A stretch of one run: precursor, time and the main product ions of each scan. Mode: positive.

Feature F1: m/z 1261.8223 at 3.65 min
> 104.1078 ... 54%
> 105.1080 ... 6%
> 184.0717 ... 12%
> 290.9702 ... 4%
> 459.1962 ... 5%
> 459.2479 ... 30%
> 460.2511 ... 11%
> 478.3233 ... 7%
> 496.3377 ... 21%
> 497.3343 ... 7%
> 511.3682 ... 4%
> 518.3197 ... 100%
> 519.3253 ... 38%
> 520.3262 ... 10%
> 522.3611 ... 5%
> 544.3382 ... 12%
> 545.3394 ... 6%
> 599.4462 ... 5%
> 763.4795 ... 7%
> 1011.6584 ... 5%
> 1013.6503 ... 25%
> 1014.6508 ... 22%
> 1015.5715 ... 4%
> 1015.6469 ... 12%
> 1017.6904 ... 6%
> 1018.6805 ... 5%
> 1023.6716 ... 5%
> 1039.6633 ... 6%

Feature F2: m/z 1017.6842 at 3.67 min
> 86.0970 ... 1%
> 104.1074 ... 27%
> 105.1084 ... 2%
> 184.0746 ... 100%
> 185.0771 ... 6%
> 198.0914 ... 1%
> 459.2475 ... 21%
> 460.2520 ... 11%
> 461.2587 ... 1%
> 478.3294 ... 3%
> 479.3387 ... 1%
> 496.3381 ... 55%
> 497.3425 ... 16%
> 498.3446 ... 3%
> 504.3450 ... 3%
> 510.3546 ... 1%
> 518.3209 ... 37%
> 519.3249 ... 23%
> 520.3284 ... 9%
> 521.3320 ... 2%
> 522.3544 ... 37%
> 523.3581 ... 10%
> 524.3618 ... 2%
> 544.3361 ... 2%
> 1013.6511 ... 4%
> 1014.6600 ... 5%
> 1015.6573 ... 3%
> 1017.6851 ... 13%

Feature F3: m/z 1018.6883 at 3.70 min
> 86.0939 ... 2%
> 104.1073 ... 31%
> 105.1107 ... 3%
> 124.9999 ... 3%
> 184.0743 ... 100%
> 185.0780 ... 11%
> 313.2787 ... 2%
> 459.2467 ... 21%
> 460.2498 ... 13%
> 461.2473 ... 3%
> 496.3376 ... 55%
> 497.3423 ... 26%
> 498.3421 ... 2%
> 504.3517 ... 2%
> 518.2551 ... 3%
> 518.3178 ... 36%
> 519.3231 ... 20%
> 520.3265 ... 11%
> 520.5048 ... 2%
> 522.3547 ... 40%
> 523.3577 ... 16%
> 524.3609 ... 4%
> 544.3394 ... 6%
> 545.3428 ... 3%
> 1013.6572 ... 2%
> 1014.6527 ... 5%
> 1015.6611 ... 3%
> 1018.6870 ... 6%

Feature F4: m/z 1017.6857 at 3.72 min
> 86.0986 ... 4%
> 104.1076 ... 35%
> 105.1125 ... 3%
> 124.9995 ... 3%
> 184.0747 ... 97%
> 185.0809 ... 6%
> 313.2814 ... 3%
> 459.2507 ... 24%
> 460.2523 ... 14%
> 478.3334 ... 5%
> 479.3386 ... 5%
> 485.2655 ... 5%
> 496.3378 ... 100%
> 497.3412 ... 25%
> 498.3421 ... 4%
> 504.3423 ... 6%
> 510.3613 ... 4%
> 518.3212 ... 34%
> 519.3228 ... 19%
> 520.3251 ... 5%
> 522.3554 ... 89%
> 523.3554 ... 33%
> 524.3647 ... 4%
> 536.3773 ... 6%
> 544.3392 ... 10%
> 1013.6541 ... 3%
> 1014.6539 ... 4%
> 1017.6858 ... 25%

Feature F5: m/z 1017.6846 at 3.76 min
> 86.0959 ... 2%
> 104.1080 ... 30%
> 105.1109 ... 5%
> 184.0745 ... 60%
> 185.0776 ... 4%
> 186.0843 ... 3%
> 258.1139 ... 3%
> 339.2917 ... 2%
> 356.1510 ... 2%
> 460.2585 ... 3%
> 478.3293 ... 7%
> 485.2623 ... 11%
> 496.2608 ... 6%
> 496.3385 ... 81%
> 497.3426 ... 23%
> 504.3455 ... 6%
> 505.3437 ... 3%
> 510.3250 ... 3%
> 518.3238 ... 7%
> 519.3256 ... 3%
> 522.3551 ... 100%
> 523.3569 ... 32%
> 524.3610 ... 5%
> 536.3669 ... 5%
> 544.3361 ... 17%
> 545.3382 ... 6%
> 625.4600 ... 4%
> 1017.6819 ... 21%

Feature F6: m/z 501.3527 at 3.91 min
> 104.1001 ... 6%
> 111.1128 ... 5%
> 125.0035 ... 6%
> 130.0535 ... 7%
> 143.0121 ... 6%
> 143.0979 ... 6%
> 144.0954 ... 5%
> 178.0614 ... 5%
> 181.0473 ... 5%
> 184.0729 ... 14%
> 185.0763 ... 6%
> 186.0781 ... 9%
> 197.0865 ... 6%
> 213.1430 ... 5%
> 237.0877 ... 5%
> 252.2079 ... 5%
> 263.1590 ... 6%
> 279.2127 ... 7%
> 294.1343 ... 5%
> 327.2937 ... 10%
> 344.2269 ... 6%
> 416.2182 ... 7%
> 444.2784 ... 5%
> 483.3407 ... 5%
> 498.3434 ... 5%
> 499.2752 ... 6%
> 499.3372 ... 9%
> 501.3551 ... 100%

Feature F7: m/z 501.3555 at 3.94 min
> 98.9879 ... 10%
> 121.1031 ... 7%
> 130.0552 ... 8%
> 133.0793 ... 10%
> 133.1000 ... 11%
> 159.1213 ... 10%
> 171.0850 ... 13%
> 174.1031 ... 8%
> 184.0741 ... 13%
> 184.1310 ... 9%
> 185.0786 ... 10%
> 186.0623 ... 6%
> 188.0782 ... 9%
> 209.1133 ... 8%
> 219.1417 ... 9%
> 247.1390 ... 8%
> 280.0853 ... 8%
> 434.2261 ... 5%
> 441.3611 ... 9%
> 443.2645 ... 9%
> 483.3424 ... 5%
> 485.3030 ... 5%
> 485.3598 ... 10%
> 498.3451 ... 8%
> 499.3488 ... 8%
> 499.3943 ... 10%
> 501.3533 ... 100%

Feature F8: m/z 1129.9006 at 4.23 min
> 135.1171 ... 4%
> 149.1326 ... 6%
> 151.1477 ... 2%
> 155.1101 ... 2%
> 163.1497 ... 3%
> 169.1233 ... 2%
> 177.1653 ... 4%
> 181.1235 ... 3%
> 195.1400 ... 5%
> 205.1609 ... 2%
> 205.1961 ... 4%
> 209.1557 ... 5%
> 223.1710 ... 4%
> 231.2085 ... 2%
> 237.1814 ... 2%
> 245.2275 ... 5%
> 249.1871 ... 4%
> 263.1987 ... 5%
> 277.2190 ... 3%
> 323.2727 ... 5%
> 324.2756 ... 3%
> 341.2829 ... 18%
> 342.2839 ... 3%
> 359.2949 ... 100%
> 360.2957 ... 28%
> 361.3014 ... 2%
> 699.5764 ... 3%
> 735.5913 ... 3%

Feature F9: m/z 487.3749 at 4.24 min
> 98.9811 ... 7%
> 121.1013 ... 6%
> 140.0622 ... 5%
> 147.1159 ... 5%
> 156.0092 ... 6%
> 161.0980 ... 8%
> 170.9955 ... 6%
> 229.1200 ... 4%
> 234.1107 ... 6%
> 324.1347 ... 7%
> 343.2912 ... 6%
> 344.3231 ... 6%
> 380.1546 ... 6%
> 412.1999 ... 4%
> 417.1085 ... 6%
> 421.2653 ... 10%
> 422.2609 ... 11%
> 457.1887 ... 7%
> 466.2256 ... 6%
> 485.3387 ... 6%
> 487.3760 ... 100%

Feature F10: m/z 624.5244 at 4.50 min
> 125.9919 ... 2%
> 248.9810 ... 1%
> 287.9480 ... 1%
> 289.9424 ... 1%
> 290.9304 ... 1%
> 291.9421 ... 1%
> 323.2560 ... 100%
> 324.2584 ... 20%
> 325.2627 ... 2%
> 331.9534 ... 2%
> 333.9515 ... 1%
> 351.9625 ... 2%
> 353.9550 ... 1%
> 393.9704 ... 6%
> 413.9760 ... 2%
> 415.9722 ... 2%
> 455.9917 ... 3%
> 475.9930 ... 3%
> 477.9891 ... 5%
> 540.0062 ... 12%
> 541.0080 ... 2%
> 558.0187 ... 5%
> 622.0280 ... 87%

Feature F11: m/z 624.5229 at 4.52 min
> 269.9346 ... 1%
> 289.9428 ... 1%
> 291.9357 ... 1%
> 323.2552 ... 32%
> 324.2587 ... 8%
> 325.2654 ... 1%
> 331.9529 ... 2%
> 351.9617 ... 1%
> 353.9557 ... 1%
> 393.9705 ... 4%
> 413.9769 ... 2%
> 415.9731 ... 2%
> 455.9890 ... 4%
> 475.9923 ... 5%
> 477.9906 ... 7%
> 540.0059 ... 12%
> 541.0093 ... 2%
> 558.0161 ... 6%
> 622.0284 ... 100%

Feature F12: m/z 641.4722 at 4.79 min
> 132.9874 ... 8%
> 133.0867 ... 5%
> 141.1654 ... 7%
> 165.0898 ... 22%
> 205.1203 ... 7%
> 217.1974 ... 8%
> 300.2691 ... 8%
> 319.3164 ... 7%
> 321.2372 ... 12%
> 323.1961 ... 7%
> 343.1581 ... 15%
> 343.2224 ... 100%
> 344.2252 ... 15%
> 345.2247 ... 9%
> 383.2054 ... 6%
> 468.3780 ... 7%
> 554.3207 ... 6%

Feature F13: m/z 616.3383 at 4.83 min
> 89.0593 ... 10%
> 133.0875 ... 42%
> 150.0578 ... 8%
> 165.1303 ... 8%
> 170.0490 ... 10%
> 177.1125 ... 28%
> 185.0752 ... 9%
> 221.1374 ... 9%
> 254.2773 ... 8%
> 262.0522 ... 8%
> 299.2595 ... 35%
> 310.1209 ... 9%
> 320.2213 ... 9%
> 321.2377 ... 100%
> 331.2722 ... 11%
> 337.2503 ... 12%
> 343.2241 ... 9%
> 344.0859 ... 20%
> 345.2327 ... 16%
> 402.1445 ... 9%
> 415.2519 ... 13%
> 416.2561 ... 13%
> 462.2697 ... 11%
> 469.7710 ... 9%
> 486.2670 ... 9%
> 555.3792 ... 9%
> 599.3176 ... 8%
> 616.3407 ... 33%

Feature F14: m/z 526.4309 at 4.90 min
> 86.1003 ... 7%
> 87.0460 ... 5%
> 88.0372 ... 5%
> 89.0585 ... 10%
> 98.9860 ... 5%
> 104.1076 ... 16%
> 105.1149 ... 5%
> 125.0018 ... 5%
> 133.0621 ... 5%
> 133.0865 ... 17%
> 134.0921 ... 4%
> 135.0901 ... 5%
> 157.1081 ... 5%
> 164.9027 ... 5%
> 165.0895 ... 5%
> 173.0406 ... 4%
> 184.0747 ... 100%
> 185.0762 ... 11%
> 185.1403 ... 4%
> 218.0053 ... 4%
> 221.9215 ... 5%
> 273.9109 ... 5%
> 327.1664 ... 5%
> 327.1999 ... 20%
> 341.2989 ... 16%
> 457.3166 ... 4%
> 524.2935 ... 5%
> 524.3656 ... 16%

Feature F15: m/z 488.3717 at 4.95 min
> 131.0882 ... 60%
> 148.0423 ... 56%
> 161.0165 ... 56%
> 162.1118 ... 67%
> 168.0604 ... 55%
> 183.0974 ... 58%
> 189.0817 ... 71%
> 197.0807 ... 100%
> 345.1993 ... 56%
> 354.0948 ... 71%
> 485.3503 ... 71%

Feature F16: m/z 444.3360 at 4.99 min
> 112.9994 ... 13%
> 138.9923 ... 11%
> 149.0951 ... 43%
> 165.0900 ... 18%
> 172.0882 ... 11%
> 261.1302 ... 9%
> 262.8818 ... 11%
> 284.2694 ... 12%
> 366.2787 ... 11%
> 368.2752 ... 12%
> 444.3396 ... 100%

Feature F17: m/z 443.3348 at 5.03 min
> 95.0863 ... 8%
> 102.0771 ... 7%
> 122.0708 ... 9%
> 124.1132 ... 11%
> 128.1048 ... 9%
> 149.0914 ... 7%
> 165.0949 ... 6%
> 169.1098 ... 11%
> 204.9254 ... 7%
> 207.1330 ... 8%
> 217.1152 ... 9%
> 268.8066 ... 9%
> 283.2637 ... 16%
> 284.2608 ... 11%
> 340.3217 ... 7%
> 341.3287 ... 9%
> 344.1788 ... 8%
> 440.4014 ... 5%
> 441.4036 ... 7%
> 443.3356 ... 100%

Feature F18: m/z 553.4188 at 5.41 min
> 91.0541 ... 3%
> 119.0141 ... 3%
> 128.0373 ... 4%
> 135.0808 ... 3%
> 136.0417 ... 12%
> 137.1322 ... 4%
> 138.0366 ... 3%
> 183.0410 ... 4%
> 184.0797 ... 5%
> 185.0798 ... 3%
> 191.1879 ... 4%
> 202.0546 ... 4%
> 212.1007 ... 4%
> 230.1544 ... 4%
> 234.0742 ... 3%
> 273.2654 ... 4%
> 299.1309 ... 4%
> 299.1966 ... 100%
> 300.1222 ... 3%
> 300.1993 ... 14%
> 317.2027 ... 6%
> 338.2533 ... 2%
> 345.1366 ... 4%
> 550.5594 ... 2%
> 550.6415 ... 4%
> 551.2685 ... 3%

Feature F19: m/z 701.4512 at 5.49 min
> 95.0844 ... 3%
> 125.0023 ... 2%
> 146.9807 ... 2%
> 184.0750 ... 18%
> 242.8409 ... 3%
> 256.0173 ... 3%
> 256.0779 ... 2%
> 321.2373 ... 2%
> 341.1711 ... 2%
> 345.0811 ... 2%
> 347.2708 ... 2%
> 353.2735 ... 3%
> 354.0664 ... 2%
> 371.2440 ... 2%
> 373.0033 ... 2%
> 373.0959 ... 5%
> 373.2097 ... 100%
> 373.2952 ... 2%
> 374.2142 ... 23%
> 375.2071 ... 3%
> 376.2216 ... 2%
> 389.1735 ... 2%
> 495.4183 ... 1%
> 517.3816 ... 4%
> 518.3835 ... 3%
> 623.4756 ... 2%
> 641.3802 ... 2%

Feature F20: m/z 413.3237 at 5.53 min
> 93.0718 ... 8%
> 146.0213 ... 6%
> 217.0799 ... 5%
> 217.1593 ... 5%
> 354.0718 ... 4%
> 413.3223 ... 100%

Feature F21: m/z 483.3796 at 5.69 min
> 147.0771 ... 3%
> 149.1006 ... 4%
> 165.0921 ... 14%
> 166.0938 ... 3%
> 184.0718 ... 2%
> 203.0671 ... 2%
> 264.1484 ... 3%
> 264.2585 ... 3%
> 299.0694 ... 3%
> 321.2753 ... 5%
> 322.2720 ... 2%
> 349.2189 ... 4%
> 350.2292 ... 3%
> 449.2753 ... 3%
> 453.3745 ... 3%
> 481.3114 ... 2%
> 481.3693 ... 8%
> 483.3803 ... 100%

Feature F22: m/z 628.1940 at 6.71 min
> 167.0550 ... 16%
> 223.0643 ... 66%
> 224.0609 ... 16%
> 225.0455 ... 48%
> 226.0471 ... 16%
> 227.0304 ... 13%
> 266.9993 ... 14%
> 268.9809 ... 15%
> 281.0508 ... 13%
> 285.0099 ... 48%
> 286.0132 ... 9%
> 297.0804 ... 10%
> 299.0633 ... 63%
> 300.0617 ... 13%
> 301.0590 ... 12%
> 303.0207 ... 21%
> 331.1031 ... 15%
> 341.0199 ... 16%
> 342.0204 ... 8%
> 343.0170 ... 8%
> 344.9737 ... 8%
> 355.0688 ... 100%
> 356.0683 ... 29%
> 357.0657 ... 11%
> 359.0276 ... 35%
> 371.1010 ... 13%
> 373.0822 ... 22%
> 429.0867 ... 11%

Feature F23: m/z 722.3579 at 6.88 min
> 119.0915 ... 13%
> 134.0910 ... 7%
> 176.1345 ... 6%
> 179.1367 ... 10%
> 184.0770 ... 15%
> 201.1669 ... 9%
> 223.0592 ... 7%
> 292.3114 ... 6%
> 371.2044 ... 7%
> 388.2267 ... 7%
> 425.2250 ... 7%
> 503.3065 ... 6%
> 543.3332 ... 7%
> 561.2365 ... 7%
> 561.3650 ... 7%
> 587.2929 ... 7%
> 588.3080 ... 6%
> 621.3893 ... 10%
> 632.4364 ... 4%
> 636.4006 ... 7%
> 677.4414 ... 7%
> 702.4323 ... 7%
> 722.3594 ... 100%

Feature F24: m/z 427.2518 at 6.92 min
> 164.0701 ... 14%
> 164.9876 ... 21%
> 179.0005 ... 51%
> 180.0003 ... 20%
> 180.9799 ... 19%
> 194.9973 ... 27%
> 196.9789 ... 21%
> 197.0121 ... 63%
> 198.0128 ... 24%
> 198.9918 ... 29%
> 210.9850 ... 20%
> 213.0080 ... 40%
> 214.8674 ... 15%
> 214.9873 ... 44%
> 215.0228 ... 15%
> 217.0009 ... 20%
> 219.0255 ... 14%
> 229.0003 ... 43%
> 231.0132 ... 47%
> 232.9978 ... 77%
> 245.0532 ... 15%
> 247.0119 ... 100%
> 247.0626 ... 23%
> 248.9977 ... 29%
> 279.0901 ... 22%
> 281.0692 ... 30%
> 315.0726 ... 14%
> 427.2519 ... 22%

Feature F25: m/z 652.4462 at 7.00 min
> 133.0656 ... 5%
> 135.1202 ... 5%
> 165.8938 ... 4%
> 176.1071 ... 3%
> 178.1225 ... 9%
> 184.0757 ... 3%
> 202.1282 ... 4%
> 207.1274 ... 4%
> 218.0901 ... 4%
> 218.1550 ... 84%
> 219.1581 ... 12%
> 220.1590 ... 4%
> 232.2129 ... 4%
> 264.2649 ... 8%
> 300.2874 ... 6%
> 315.2480 ... 4%
> 329.2024 ... 4%
> 435.3011 ... 100%
> 436.2400 ... 3%
> 436.3024 ... 32%
> 437.2374 ... 4%
> 437.3057 ... 9%
> 438.3108 ... 6%
> 555.8534 ... 4%
> 608.2738 ... 4%
> 620.3853 ... 3%
> 632.6411 ... 3%
> 633.6561 ... 3%

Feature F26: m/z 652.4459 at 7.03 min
> 133.0656 ... 7%
> 139.0723 ... 8%
> 166.0914 ... 9%
> 178.1226 ... 14%
> 184.0713 ... 16%
> 218.1559 ... 100%
> 219.1558 ... 14%
> 241.2175 ... 8%
> 264.2697 ... 13%
> 282.2853 ... 8%
> 293.2131 ... 7%
> 300.2914 ... 5%
> 435.2981 ... 40%
> 436.3026 ... 23%
> 437.3050 ... 5%
> 557.8082 ... 8%
> 620.6397 ... 7%
> 632.6251 ... 6%
> 638.5955 ... 6%
> 649.4408 ... 7%

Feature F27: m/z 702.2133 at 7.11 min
> 167.0569 ... 28%
> 184.0721 ... 19%
> 207.0350 ... 9%
> 223.0647 ... 80%
> 224.0671 ... 17%
> 225.0429 ... 43%
> 227.0460 ... 10%
> 266.9949 ... 11%
> 281.0516 ... 26%
> 285.0124 ... 44%
> 286.0110 ... 12%
> 297.0840 ... 16%
> 299.0633 ... 96%
> 300.0644 ... 27%
> 301.0554 ... 15%
> 303.0200 ... 25%
> 341.0173 ... 18%
> 355.0724 ... 100%
> 356.0721 ... 48%
> 357.0692 ... 26%
> 359.0278 ... 52%
> 360.0288 ... 32%
> 361.0287 ... 9%
> 371.1027 ... 36%
> 372.1030 ... 12%
> 373.0833 ... 29%
> 374.0799 ... 11%
> 429.0913 ... 20%

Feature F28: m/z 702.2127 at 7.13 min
> 167.0578 ... 13%
> 184.0726 ... 30%
> 223.0631 ... 51%
> 225.0441 ... 41%
> 226.0439 ... 11%
> 239.0907 ... 13%
> 281.0503 ... 10%
> 285.0151 ... 13%
> 286.0136 ... 14%
> 297.0847 ... 16%
> 299.0640 ... 64%
> 300.0670 ... 15%
> 301.0624 ... 10%
> 303.0195 ... 21%
> 341.0175 ... 30%
> 343.0188 ... 13%
> 355.0694 ... 100%
> 356.0724 ... 32%
> 357.0695 ... 20%
> 358.0782 ... 10%
> 359.0268 ... 79%
> 360.0307 ... 37%
> 361.0361 ... 15%
> 371.0947 ... 20%
> 372.1045 ... 13%
> 373.0809 ... 12%
> 429.0827 ... 17%
> 430.0794 ... 11%

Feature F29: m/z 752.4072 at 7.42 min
> 173.1350 ... 8%
> 184.0726 ... 8%
> 233.1839 ... 8%
> 292.3036 ... 8%
> 381.1535 ... 9%
> 439.2220 ... 8%
> 447.2885 ... 7%
> 480.2816 ... 9%
> 545.3568 ... 6%
> 563.3744 ... 7%
> 565.3259 ... 8%
> 587.0501 ... 8%
> 693.3473 ... 8%
> 706.7192 ... 10%
> 709.0663 ... 8%
> 709.3811 ... 100%
> 710.1803 ... 8%
> 710.3832 ... 44%
> 711.3760 ... 40%
> 711.9379 ... 8%
> 712.3099 ... 13%
> 712.3893 ... 29%
> 713.3831 ... 14%
> 714.4206 ... 6%
> 714.6096 ... 5%
> 732.4982 ... 12%
> 738.4820 ... 9%

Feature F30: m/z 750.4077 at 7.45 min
> 89.0566 ... 7%
> 175.1302 ... 14%
> 184.0759 ... 16%
> 185.0757 ... 8%
> 204.9122 ... 7%
> 318.2970 ... 8%
> 449.2485 ... 7%
> 449.2949 ... 7%
> 485.3542 ... 7%
> 505.3237 ... 8%
> 554.8679 ... 9%
> 570.5266 ... 7%
> 654.3398 ... 5%
> 693.3408 ... 9%
> 695.3447 ... 7%
> 696.3520 ... 6%
> 700.9865 ... 9%
> 709.3794 ... 100%
> 710.2439 ... 8%
> 710.3844 ... 57%
> 711.3812 ... 40%
> 712.3804 ... 37%
> 748.4286 ... 8%
> 748.6650 ... 5%
> 750.4005 ... 8%

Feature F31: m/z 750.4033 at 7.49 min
> 107.0697 ... 8%
> 137.0903 ... 6%
> 176.1376 ... 8%
> 184.0707 ... 11%
> 273.0976 ... 6%
> 276.9548 ... 7%
> 454.3194 ... 6%
> 567.4489 ... 7%
> 693.3530 ... 10%
> 709.2911 ... 9%
> 709.3824 ... 100%
> 710.1729 ... 4%
> 710.3801 ... 45%
> 711.2402 ... 5%
> 711.3813 ... 50%
> 712.3748 ... 20%
> 713.3930 ... 5%

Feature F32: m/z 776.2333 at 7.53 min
> 146.9782 ... 11%
> 149.0439 ... 18%
> 167.0566 ... 24%
> 184.0754 ... 12%
> 223.0649 ... 42%
> 225.0429 ... 36%
> 239.0933 ... 10%
> 281.0499 ... 17%
> 285.0098 ... 32%
> 297.0803 ... 15%
> 299.0635 ... 31%
> 300.0612 ... 15%
> 303.0198 ... 18%
> 304.0248 ... 10%
> 341.0190 ... 25%
> 342.0191 ... 11%
> 355.0685 ... 100%
> 356.0700 ... 45%
> 357.0695 ... 15%
> 358.9609 ... 14%
> 359.0315 ... 65%
> 360.0299 ... 28%
> 361.0285 ... 13%
> 371.0982 ... 33%
> 373.0842 ... 26%
> 429.0880 ... 35%
> 430.0908 ... 25%
> 446.1107 ... 11%

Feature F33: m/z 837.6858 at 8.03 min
> 146.9902 ... 19%
> 158.9652 ... 15%
> 184.0721 ... 7%
> 185.0752 ... 9%
> 200.9537 ... 7%
> 213.1546 ... 10%
> 226.9521 ... 100%
> 239.2513 ... 9%
> 294.9380 ... 17%
> 326.3181 ... 8%
> 352.8709 ... 6%
> 362.9221 ... 30%
> 420.8730 ... 7%
> 430.9139 ... 38%
> 431.9153 ... 9%
> 498.8769 ... 10%
> 566.8900 ... 11%
> 599.4808 ... 8%
> 654.6014 ... 21%
> 655.6190 ... 28%
> 778.6031 ... 16%
> 779.6186 ... 9%
> 780.6073 ... 10%
> 834.5737 ... 6%
> 835.6737 ... 6%
> 837.6741 ... 8%

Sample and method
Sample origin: Mus musculus
Instrument: impact
Material: feces
Genotype: ApoE knockout
Study: ApoE-Knockout Mice Hypoxia Antibiotics
Accession: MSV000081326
